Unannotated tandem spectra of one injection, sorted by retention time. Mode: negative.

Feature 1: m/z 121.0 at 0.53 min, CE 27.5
# large, >15%
120.9
# small, <15%
76.9

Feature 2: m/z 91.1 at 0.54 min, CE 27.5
# large, >15%
90.9
# small, <15%
71.0 89.0 58.9

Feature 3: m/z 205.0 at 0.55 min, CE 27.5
# large, >15%
124.9 187.0
# small, <15%
161.1

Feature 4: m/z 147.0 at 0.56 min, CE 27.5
# large, >15%
129.0

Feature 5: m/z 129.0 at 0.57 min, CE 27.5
# large, >15%
128.9 100.9 85.0

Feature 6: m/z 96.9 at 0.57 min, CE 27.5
# large, >15%
96.9
# small, <15%
79.0

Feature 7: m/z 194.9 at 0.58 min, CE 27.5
# large, >15%
177.0
# small, <15%
97.0

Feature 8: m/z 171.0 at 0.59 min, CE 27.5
# large, >15%
78.9
# small, <15%
171.0 152.9

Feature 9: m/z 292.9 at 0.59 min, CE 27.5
# large, >15%
194.9

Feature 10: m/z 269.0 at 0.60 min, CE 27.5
# large, >15%
171.0
# small, <15%
251.0

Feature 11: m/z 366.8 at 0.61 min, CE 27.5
# large, >15%
268.9

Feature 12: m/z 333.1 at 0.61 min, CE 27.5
# large, >15%
153.0 240.9

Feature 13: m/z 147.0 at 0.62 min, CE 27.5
# large, >15%
128.1
# small, <15%
129.0 147.0 101.9

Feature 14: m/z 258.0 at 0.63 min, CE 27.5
# large, >15%
171.0 239.0
# small, <15%
153.0

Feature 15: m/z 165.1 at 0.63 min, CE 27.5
# large, >15%
146.9 128.9
# small, <15%
164.9 74.9 85.0

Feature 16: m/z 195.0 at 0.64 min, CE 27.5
# large, >15%
129.0 176.9 158.9
# small, <15%
99.0

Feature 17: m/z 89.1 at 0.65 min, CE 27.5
# large, >15%
89.1

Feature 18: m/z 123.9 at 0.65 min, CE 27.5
# large, >15%
124.1

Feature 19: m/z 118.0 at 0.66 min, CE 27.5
# large, >15%
118.0
# small, <15%
74.0 72.9

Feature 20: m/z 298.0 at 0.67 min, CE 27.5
# large, >15%
118.0
# small, <15%
178.9

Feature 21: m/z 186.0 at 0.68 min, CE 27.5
# large, >15%
166.9 166.0 147.1 148.1 124.1 168.1 92.0 121.9 116.0 93.0 118.0
# small, <15%
145.9 125.1 90.9

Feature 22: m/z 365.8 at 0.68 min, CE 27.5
# large, >15%
178.9 186.0 185.1 276.1 321.0 280.9 306.1
# small, <15%
246.2 143.0 322.1 311.0 296.9 275.1 347.1

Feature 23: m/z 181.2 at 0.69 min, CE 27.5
# large, >15%
163.0 100.9 118.8 89.0 162.0 113.0 143.0 131.0 148.9
# small, <15%
161.0 115.0 144.0 70.9 59.0

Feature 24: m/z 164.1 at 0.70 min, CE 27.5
# large, >15%
99.9 62.9 164.0
# small, <15%
145.0

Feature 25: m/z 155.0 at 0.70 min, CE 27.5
# large, >15%
155.0 108.9 137.0
# small, <15%
136.0

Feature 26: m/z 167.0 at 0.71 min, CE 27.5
# large, >15%
166.9 123.9
# small, <15%
125.0

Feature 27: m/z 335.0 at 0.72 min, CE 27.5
# large, >15%
167.1

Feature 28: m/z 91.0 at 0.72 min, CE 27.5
# large, >15%
91.1
# small, <15%
71.0 89.0 59.0

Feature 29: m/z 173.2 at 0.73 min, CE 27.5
# large, >15%
131.0
# small, <15%
156.0

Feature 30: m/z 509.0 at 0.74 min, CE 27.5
# large, >15%
167.0

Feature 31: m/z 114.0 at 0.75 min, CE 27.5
# large, >15%
114.1

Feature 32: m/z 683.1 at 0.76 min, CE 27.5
# large, >15%
341.0
# small, <15%
623.0 221.1 323.2 502.8 280.9 622.4

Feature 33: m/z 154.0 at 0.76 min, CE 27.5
# large, >15%
154.0 137.0 136.0
# small, <15%
109.0 110.1 93.0 72.0 108.0 118.0

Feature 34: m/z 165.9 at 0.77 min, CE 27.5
# large, >15%
165.9
# small, <15%
123.9 106.9 102.1 148.9 121.0 147.0 101.1 81.0

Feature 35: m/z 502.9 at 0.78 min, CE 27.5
# large, >15%
425.1 484.8 281.0 221.0 262.9
# small, <15%
179.1 341.0 161.0 467.0 347.2

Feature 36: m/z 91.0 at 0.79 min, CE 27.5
# large, >15%
91.0
# small, <15%
70.9 59.0 88.9

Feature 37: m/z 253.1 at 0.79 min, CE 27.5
# large, >15%
178.8 160.9 101.0 143.0 119.0 89.0 112.9
# small, <15%
91.1 130.9 150.9 149.0 86.9 125.0

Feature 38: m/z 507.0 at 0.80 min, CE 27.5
# large, >15%
253.0

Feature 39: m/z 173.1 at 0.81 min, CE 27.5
# large, >15%
131.0 173.0
# small, <15%
154.9

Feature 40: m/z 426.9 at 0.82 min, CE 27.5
# large, >15%
173.0
# small, <15%
131.1

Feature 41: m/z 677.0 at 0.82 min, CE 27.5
# large, >15%
503.1 340.9
# small, <15%
425.0 484.9

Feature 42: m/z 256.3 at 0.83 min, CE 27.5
# large, >15%
238.1 239.1
# small, <15%
211.0 212.1 153.0

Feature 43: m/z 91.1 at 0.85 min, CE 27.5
# large, >15%
90.9
# small, <15%
70.9 59.0 89.0

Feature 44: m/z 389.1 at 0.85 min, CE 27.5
# large, >15%
372.0 165.0 285.1 328.0

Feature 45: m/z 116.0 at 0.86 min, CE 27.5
# large, >15%
116.1

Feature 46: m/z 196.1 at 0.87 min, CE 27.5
# large, >15%
154.0 134.0 178.0
# small, <15%
165.0 110.0 152.1

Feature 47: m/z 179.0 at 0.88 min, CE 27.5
# large, >15%
179.0 135.9
# small, <15%
161.0 151.0 136.9 150.2 143.0 118.9

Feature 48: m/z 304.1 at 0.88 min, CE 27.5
# large, >15%
110.0 206.0
# small, <15%
176.0 193.0

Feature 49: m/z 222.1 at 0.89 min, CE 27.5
# large, >15%
180.0 78.8
# small, <15%
178.1 158.0 63.9 141.9 204.1 180.9 177.0

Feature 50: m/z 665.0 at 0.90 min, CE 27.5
# large, >15%
647.1 587.1 425.1 383.2 340.9 646.5 442.8
# small, <15%
502.9 303.9 323.1 359.4 604.7 545.2 562.7

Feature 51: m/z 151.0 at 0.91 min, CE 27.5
# large, >15%
151.0
# small, <15%
108.1

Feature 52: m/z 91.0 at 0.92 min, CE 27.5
# large, >15%
91.0
# small, <15%
70.9 59.0 88.9

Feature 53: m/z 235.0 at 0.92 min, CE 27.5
# large, >15%
124.0 106.9 171.0 235.0
# small, <15%
78.9 190.1 127.0 153.1 80.9 191.1 220.1 206.9 152.4 172.0

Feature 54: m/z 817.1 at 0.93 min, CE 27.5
# large, >15%
665.0 503.0 604.9 340.9
# small, <15%
586.9 545.2 425.0

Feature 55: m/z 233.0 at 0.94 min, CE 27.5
# large, >15%
78.8
# small, <15%
215.1

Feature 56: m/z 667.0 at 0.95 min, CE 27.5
# large, >15%
503.0 341.0 504.1 342.0
# small, <15%
424.8 605.0 605.9 323.1 546.2 587.2 425.9 545.2 588.2

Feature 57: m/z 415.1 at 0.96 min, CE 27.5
# large, >15%
179.0 253.0 143.0 221.0
# small, <15%
161.0 235.1 262.2 280.9 263.0 130.9 233.1 341.1 323.2

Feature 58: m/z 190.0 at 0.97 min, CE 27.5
# large, >15%
146.0
# small, <15%
89.0

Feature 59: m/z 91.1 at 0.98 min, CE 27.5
# large, >15%
90.9
# small, <15%
71.0 58.9 89.0

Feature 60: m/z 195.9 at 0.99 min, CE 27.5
# large, >15%
78.9 179.0 177.0 152.1 135.1
# small, <15%
128.9 133.9 151.3

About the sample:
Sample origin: Rattus norvegicus
MS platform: Thermo Q Exactive Orbitrap
Preparation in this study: Brain hemisphere flash frozen in liquid nitrogen; reversed phase ACE Excel 2 C18-PFP column (100 x 2.1 mm, 2 um); Thermo Q Exactive Orbitrap, positive and negative modes.
Method: negative mode, reversed phase C18-PFP
Material: brain tissue
This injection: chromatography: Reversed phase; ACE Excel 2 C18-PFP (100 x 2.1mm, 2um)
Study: Cocaine administration and withdrawal
